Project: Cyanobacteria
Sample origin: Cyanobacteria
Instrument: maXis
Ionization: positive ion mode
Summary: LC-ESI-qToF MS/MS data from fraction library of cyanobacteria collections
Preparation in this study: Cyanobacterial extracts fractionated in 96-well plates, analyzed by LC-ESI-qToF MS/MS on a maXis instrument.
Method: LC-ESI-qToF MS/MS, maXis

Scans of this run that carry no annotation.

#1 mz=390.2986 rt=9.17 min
strong (>30%): 390.296
weak (<5%): 116.051 147.114 149.025 158.110 184.888 193.102 206.917 241.837 249.155 303.146 305.260 312.320 314.315 334.311 347.846 350.699 368.240

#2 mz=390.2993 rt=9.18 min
strong (>30%): 390.297
weak (<5%): 137.134 167.033 181.100 195.196 217.085 249.168 256.956 285.728 312.319 313.326 316.178 317.088 334.311 335.284 347.260 352.135 358.306

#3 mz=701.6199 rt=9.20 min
strong (>30%): 390.294
medium (5-30%): 158.960 215.122 226.948 257.113 309.139 312.290 329.237 333.938 371.129 387.224 391.300 394.317 416.150 430.945 469.910 498.891 699.458

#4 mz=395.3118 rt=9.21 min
strong (>30%): 393.210 395.311
medium (5-30%): 111.118 135.116 183.117 191.113 195.123 202.008 214.953 266.155 277.346 291.221 296.297 298.115 305.859 338.273 392.306 393.311

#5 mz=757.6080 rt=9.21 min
strong (>30%): 390.296
medium (5-30%): 128.114 129.986 158.982 192.058 197.085 200.949 226.947 385.232 391.264 391.299 394.302 396.319 713.384 753.112 754.460 755.457 755.504

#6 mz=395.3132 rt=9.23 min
strong (>30%): 393.206 395.308
medium (5-30%): 203.068 222.164 233.224 257.040 257.075 292.091 293.238 309.227 312.149 325.241 328.198 331.176 362.689 376.359 392.304 393.289

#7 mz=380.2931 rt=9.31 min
strong (>30%): 380.292
medium (5-30%): 64.951 144.074 225.159 226.954 242.104 242.857 244.955 307.267 322.849 337.231 341.672 367.298 378.352

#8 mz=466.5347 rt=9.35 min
strong (>30%): 466.534
medium (5-30%): 463.781
weak (<5%): 152.161 158.963 160.986 169.158 185.103 213.110 221.142 226.954 242.291 265.956 270.316 277.217 353.239 441.278 447.390 463.284

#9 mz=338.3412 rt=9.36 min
strong (>30%): 338.339
medium (5-30%): 95.090 103.046 134.998 135.116 139.108 142.127 226.217 227.221 250.257 251.246 254.249 260.109 265.192 271.081 293.229 295.127 300.878

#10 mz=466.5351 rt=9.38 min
strong (>30%): 466.533
medium (5-30%): 145.029 279.229 423.274 426.314
weak (<5%): 197.972 230.896 237.143 265.974 271.324 289.045 333.124 429.311 434.340 450.528 463.297 464.249 464.294

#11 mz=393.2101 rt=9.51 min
strong (>30%): 360.324 393.210
medium (5-30%): 105.072 142.989 166.051 225.162 317.124 358.220 361.328 364.383 377.325 391.100 391.200 391.350

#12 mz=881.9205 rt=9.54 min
strong (>30%): 522.598 523.598
medium (5-30%): 181.125 184.900 226.950 253.888 349.177 359.026 361.327 379.175 401.217 469.307 471.102 515.233 520.572 524.609 543.377 846.608

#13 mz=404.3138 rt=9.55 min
strong (>30%): 404.313
medium (5-30%): 109.107 111.082 122.093 135.113 145.098 215.182 248.092 282.073 301.258 348.320 360.322 361.323 366.329 383.327 384.329 401.338 402.342

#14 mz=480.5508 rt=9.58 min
strong (>30%): 480.552
medium (5-30%): 151.149 200.921 210.120 242.287 271.321 307.976 355.232 446.789 463.300 465.354 469.360 476.758 478.289
weak (<5%): 268.910 413.254 415.357 478.572

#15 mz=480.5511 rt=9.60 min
strong (>30%): 480.550
medium (5-30%): 254.299 449.157
weak (<5%): 122.095 146.122 177.124 188.107 195.127 242.274 252.728 256.297 257.308 287.140 338.376 405.318 451.272 459.392 478.327

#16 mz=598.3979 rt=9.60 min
strong (>30%): 595.379 596.379 598.396
medium (5-30%): 173.077 191.067 207.093 217.106 220.932 226.952 232.135 235.104 256.960 476.171 476.362 492.561 580.440 587.886 595.908

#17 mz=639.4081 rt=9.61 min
strong (>30%): 637.301
medium (5-30%): 422.246 473.230 485.229 504.246 515.242 517.215 549.285 559.269 560.273 561.274 564.304 587.264 588.269 591.267 619.294 639.407
weak (<5%): 486.211

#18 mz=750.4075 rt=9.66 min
strong (>30%): 709.378 710.382 711.380 712.385
medium (5-30%): 226.954 684.426 693.349 694.348 696.383
weak (<5%): 424.294 487.192 631.411 647.439 653.325 654.337 694.400 696.337 713.383

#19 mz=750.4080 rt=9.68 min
strong (>30%): 709.380 710.386 711.380
medium (5-30%): 653.324 693.347 712.385 750.409
weak (<5%): 226.957 408.330 411.238 424.296 581.338 655.327 695.353 696.349 697.661 712.793 713.381

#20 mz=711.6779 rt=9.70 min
strong (>30%): 326.342 386.342 387.345
medium (5-30%): 105.070 122.096 256.265 327.345 388.350
weak (<5%): 111.083 204.142 226.949 232.167 233.174 328.355 384.321 385.231 389.347 709.465

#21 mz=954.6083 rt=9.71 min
strong (>30%): 629.269 630.278
medium (5-30%): 207.107 226.953 318.196 430.914 480.848 504.243 511.928 548.298 554.846 631.279 634.349 710.394 745.374 798.490 829.504 923.458

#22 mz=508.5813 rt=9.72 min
strong (>30%): 508.580
medium (5-30%): 122.095 125.107 209.163 220.146 226.951 270.314 301.162 309.088 342.224 348.323 386.364 433.396 452.161 469.287 492.111 492.561 505.278

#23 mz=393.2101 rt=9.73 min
strong (>30%): 393.210
medium (5-30%): 120.985 159.118 168.081 255.040 272.036 305.147 313.287 320.868 347.795 349.321 353.239 355.296 385.066 390.258 391.185 391.258 391.346

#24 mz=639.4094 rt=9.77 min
strong (>30%): 639.406
medium (5-30%): 95.086 124.038 193.020 284.160 288.122 329.253 357.088 363.855 399.815 491.352 526.347 541.218 559.252 569.317 604.379 611.416 637.379

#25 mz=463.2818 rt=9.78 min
strong (>30%): 133.086 153.088 165.083 216.043 223.195 226.958 232.093 242.280 255.174 290.007 324.880 343.190 352.813 394.212 397.324 430.269 447.345 461.220

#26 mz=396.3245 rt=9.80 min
strong (>30%): 396.323
medium (5-30%): 125.136 158.053 195.124 203.179 227.945 277.291 327.194 352.358 353.363 362.183 379.339 393.226 394.207
weak (<5%): 213.067 219.205 368.345 378.329

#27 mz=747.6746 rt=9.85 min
strong (>30%): 396.323 709.378 710.382
medium (5-30%): 374.339 375.340 397.325 711.380
weak (<5%): 226.947 376.344 395.325 653.320 693.350 709.484 711.457 712.384 744.842

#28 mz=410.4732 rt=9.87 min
strong (>30%): 410.472
medium (5-30%): 133.100 137.139 147.110 154.085 157.099 159.196 177.164 180.111 186.220 195.121 242.095 243.947 334.296 394.342 408.320
weak (<5%): 309.130 395.335

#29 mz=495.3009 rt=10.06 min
strong (>30%): 495.299
medium (5-30%): 226.948
weak (<5%): 121.088 158.965 252.207 270.273 272.986 362.327 362.934 407.272 455.332 460.793 463.282 490.694 492.284 492.549 493.181 493.228

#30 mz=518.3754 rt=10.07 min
strong (>30%): 249.070 305.129 361.190 417.248 451.375 473.318 474.317 475.322 518.369
medium (5-30%): 226.946 267.173 306.131 362.201 413.260 417.278 474.522 485.792 515.340

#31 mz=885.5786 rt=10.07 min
strong (>30%): 413.264 495.299 496.301
medium (5-30%): 226.950 302.212 347.153 410.100 410.470 414.268 483.355 494.570 495.563 497.306 516.247 521.127 601.188 816.041 821.662

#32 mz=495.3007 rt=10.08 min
strong (>30%): 495.301
medium (5-30%): 226.951
weak (<5%): 144.082 158.965 194.988 227.969 267.134 288.924 362.932 363.794 389.853 413.264 461.819 492.293 492.539 493.230 493.377 493.557

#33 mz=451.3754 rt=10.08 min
strong (>30%): 451.376
medium (5-30%): 123.118 157.104 413.268 413.335 448.254 449.195
weak (<5%): 177.063 197.192 328.171 369.163 369.220 385.234 387.147 396.919 448.360 448.748

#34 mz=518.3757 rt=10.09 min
strong (>30%): 305.131 451.374 473.321 474.315 518.373
medium (5-30%): 148.041 176.069 184.987 201.167 282.334 361.188 413.133 417.261 452.375 453.151 453.378 499.316 500.321

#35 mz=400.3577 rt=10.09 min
strong (>30%): 400.357
medium (5-30%): 103.056 105.069 106.072 123.078 149.125 159.123 163.094 229.155 233.176 311.296 325.293 356.332 372.343 380.301 383.326 393.240 397.756

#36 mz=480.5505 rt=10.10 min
strong (>30%): 480.550
weak (<5%): 122.025 185.081 242.291 267.177 269.792 277.059 282.321 325.063 343.968 368.956 440.322 441.358 446.785 451.120 477.324 478.283 478.320

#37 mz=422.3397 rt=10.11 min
strong (>30%): 422.340
medium (5-30%): 149.018 175.109 175.146 221.054 338.113 338.190 341.209 355.202 381.314 385.234 385.715 419.276

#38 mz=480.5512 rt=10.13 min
strong (>30%): 480.549
medium (5-30%): 441.294 477.260
weak (<5%): 102.086 173.066 228.269 242.286 242.925 270.315 279.142 279.175 317.269 318.241 371.264 413.263 416.086 462.510 478.365

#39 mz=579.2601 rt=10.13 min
strong (>30%): 503.243 579.259
medium (5-30%): 184.889 362.117 420.239 434.302 448.224 461.253 488.226 504.245 535.263 536.270 537.281 551.261 552.273 561.228 576.366 577.359

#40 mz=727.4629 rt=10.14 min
strong (>30%): 727.455
medium (5-30%): 158.965 159.113 226.956 228.119 238.909 252.878 253.155 270.969 293.123 386.236 401.188 453.334 519.374 526.396 557.289 592.900 685.433

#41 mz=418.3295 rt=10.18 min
strong (>30%): 418.328
medium (5-30%): 149.022 233.930 267.102 339.868 349.189 356.861 365.146 389.358

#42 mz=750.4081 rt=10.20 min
strong (>30%): 709.382 710.384 711.382
medium (5-30%): 712.382
weak (<5%): 693.346 694.354 696.360 713.386 750.419

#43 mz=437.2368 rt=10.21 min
strong (>30%): 437.237
medium (5-30%): 147.009 149.026 184.890 187.053 228.959 229.864 242.287 252.873 299.190 310.136 320.858 372.909 380.391 389.756 395.098 435.084 435.267

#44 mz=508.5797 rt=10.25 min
strong (>30%): 508.579
medium (5-30%): 158.966 226.947 437.230 492.535 506.566
weak (<5%): 121.105 214.119 239.959 268.289 381.199 387.393 423.115 433.751 445.373 468.377 491.411 506.348

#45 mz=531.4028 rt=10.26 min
strong (>30%): 531.400
medium (5-30%): 141.025 163.150 201.096 204.036 226.963 314.983 325.159 434.888 439.248 453.774 465.220 489.473 496.834 513.341 528.755 529.310 529.377

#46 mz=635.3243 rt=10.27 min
strong (>30%): 635.322
medium (5-30%): 226.950 362.926 430.910 561.286 562.287 563.296
weak (<5%): 158.965 447.216 459.219 460.221 461.230 487.243 498.900 515.235 569.309 589.272 607.296

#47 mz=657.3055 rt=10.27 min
strong (>30%): 657.304
medium (5-30%): 90.976 226.947 270.970 420.837 423.176 456.346 465.194 539.236 558.422 572.235 585.289 594.408 615.007 643.447 653.400 654.266 654.441

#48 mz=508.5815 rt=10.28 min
strong (>30%): 508.579
medium (5-30%): 174.099 243.943 261.137 271.324 273.212 306.885 327.147 329.321 362.932 377.255 454.885 473.256 491.410 492.542 496.810 505.798 506.555

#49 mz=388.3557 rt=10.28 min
strong (>30%): 388.354
medium (5-30%): 105.068 122.101 143.976 149.024 171.097 184.885 238.909 243.043 252.883 291.082 341.201 342.102 343.923 349.325 371.225 386.296 386.347

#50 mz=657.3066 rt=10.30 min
strong (>30%): 657.304
weak (<5%): 189.083 200.955 265.144 402.765 439.286 445.271 524.829 539.252 540.247 541.255 570.328 583.272 585.276 586.291 611.612 654.407 655.353

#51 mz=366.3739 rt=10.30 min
strong (>30%): 366.371
medium (5-30%): 142.127 159.113 177.167 183.107 184.890 185.892 198.183 201.034 226.963 240.231 252.877 268.258 299.058 301.175 320.867 364.151 364.189

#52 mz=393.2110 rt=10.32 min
strong (>30%): 393.208
medium (5-30%): 137.132 149.025 165.121 182.098 241.203 255.075 362.701
weak (<5%): 107.050 159.108 208.171 223.100 227.086 227.164 297.171 323.017 343.358 390.261

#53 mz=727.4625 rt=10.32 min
strong (>30%): 657.297 727.460
medium (5-30%): 158.965 177.111 226.947 250.884 258.132 277.204 321.223 336.931 431.090 613.912 658.303 685.447 687.430 720.784 724.411 725.402

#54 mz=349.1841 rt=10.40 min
strong (>30%): 349.181
medium (5-30%): 109.096 130.002 130.995 211.035 212.025 272.906 303.226 307.257 347.160 347.253
weak (<5%): 213.953

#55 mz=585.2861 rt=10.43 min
strong (>30%): 585.283
medium (5-30%): 158.962 200.070 277.320 281.188 357.151 446.878 447.088 455.413 485.226 525.284 526.274 539.404 551.849 582.391 582.859 583.296 583.352

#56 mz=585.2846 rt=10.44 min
strong (>30%): 585.283
medium (5-30%): 158.961 232.068 582.374 583.346
weak (<5%): 184.884 226.949 269.867 275.111 297.096 379.920 457.283 461.156 473.703 498.209 515.369 520.233 551.330

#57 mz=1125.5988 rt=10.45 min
strong (>30%): 563.301 564.305
medium (5-30%): 562.292 565.307
weak (<5%): 226.952 430.901 566.311 566.894 635.323

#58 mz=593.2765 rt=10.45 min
strong (>30%): 503.247 593.273
medium (5-30%): 158.963 190.146 231.111 252.877 421.236 456.835 501.227 504.246 517.349 524.833 525.289 549.292 550.288 565.284 591.368 591.425

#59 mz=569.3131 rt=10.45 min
strong (>30%): 226.950 362.929 566.309 569.314
medium (5-30%): 155.075 158.964 159.048 265.965 294.948 296.952 430.912 431.917 433.855 436.226 468.213 507.223 567.316 567.628

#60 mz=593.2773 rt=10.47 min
strong (>30%): 593.276
medium (5-30%): 388.845 420.231 488.223 503.245 504.246 525.287 547.270 549.287 550.295 551.294 590.438
weak (<5%): 475.253 491.244 493.260 505.243 521.285 591.383

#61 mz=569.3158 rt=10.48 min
strong (>30%): 226.950 362.929 569.315
medium (5-30%): 158.959 200.952 227.954 265.953 273.186 279.156 287.167 295.941 429.245 430.905 538.314 540.208 566.300 566.395 566.613

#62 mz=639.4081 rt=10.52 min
strong (>30%): 639.413
medium (5-30%): 129.989 169.887 192.095 221.108 239.123 277.140 321.907 359.255 430.915 469.216 543.255 569.311 572.340 595.355 622.383 636.327 637.323

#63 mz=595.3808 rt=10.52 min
strong (>30%): 595.383
medium (5-30%): 171.070 184.885 226.950 252.887 253.043 283.152 337.299 347.163 430.914 479.240 503.239 509.271 525.290 576.681 593.284 593.434 593.480

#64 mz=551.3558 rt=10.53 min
strong (>30%): 551.358
medium (5-30%): 130.155 187.081 187.181 212.099 247.129 347.166 365.115 423.318 424.316 464.348 467.153 470.363 481.263 482.275 483.270 485.368 532.261

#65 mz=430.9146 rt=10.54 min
strong (>30%): 226.952
medium (5-30%): 133.084 158.964 199.165 203.179 222.144 227.961 228.953 311.292 371.250 388.315 415.253 428.233 428.279 429.178 429.230 429.281 429.321

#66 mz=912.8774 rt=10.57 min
strong (>30%): 494.565 495.569
medium (5-30%): 226.949 496.574
weak (<5%): 181.047 224.968 226.981 359.245 366.235 491.206 494.689 497.572 498.857 618.181 681.163 702.865 811.521 848.487

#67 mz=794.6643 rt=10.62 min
strong (>30%): 441.294
medium (5-30%): 438.501 439.502 442.298
weak (<5%): 226.950 257.157 310.200 315.155 362.928 377.333 415.277 430.940 443.303 533.841 540.346 587.488 674.688 677.161

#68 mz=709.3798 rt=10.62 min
strong (>30%): 354.372 355.374
medium (5-30%): 158.969 197.099 226.952 262.853 266.932 274.117 284.927 293.177 362.935 371.171 379.244 495.268 572.829 619.397 706.477 707.471

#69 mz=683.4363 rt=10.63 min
strong (>30%): 683.433
medium (5-30%): 214.124 245.132 257.850 267.081 465.232 480.893 504.235 529.372 594.277 595.263 607.257 614.335 616.463 620.412 666.465 681.329 681.412

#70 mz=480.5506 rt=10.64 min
strong (>30%): 441.296 480.549
medium (5-30%): 442.301 443.305 477.309
weak (<5%): 102.060 147.025 165.085 207.040 226.265 256.306 311.197 315.279 349.187 357.060 359.124 413.200 431.784

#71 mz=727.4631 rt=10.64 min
strong (>30%): 727.457
medium (5-30%): 121.059 185.886 226.946 311.246 323.213 392.379 416.211 494.965 525.829 542.355 547.894 582.377 651.402 661.445 685.431 690.459 716.509

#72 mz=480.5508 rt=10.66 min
strong (>30%): 441.296 480.549
medium (5-30%): 442.300
weak (<5%): 149.023 188.101 218.931 232.129 256.293 260.131 267.163 275.169 443.337 465.335 474.293 477.313 478.314 478.471 478.779

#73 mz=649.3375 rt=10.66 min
strong (>30%): 589.315 649.335
medium (5-30%): 158.961 226.950 301.219 306.894 336.244 441.276 442.863 461.237 533.250 535.268 562.285 580.933 590.310 607.288 620.399 647.442

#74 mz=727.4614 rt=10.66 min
strong (>30%): 727.461
medium (5-30%): 204.144 226.945 252.876 263.170 271.104 275.156 358.170 456.840 479.110 496.335 509.380 564.297 685.437 686.442 704.451 725.413 725.453
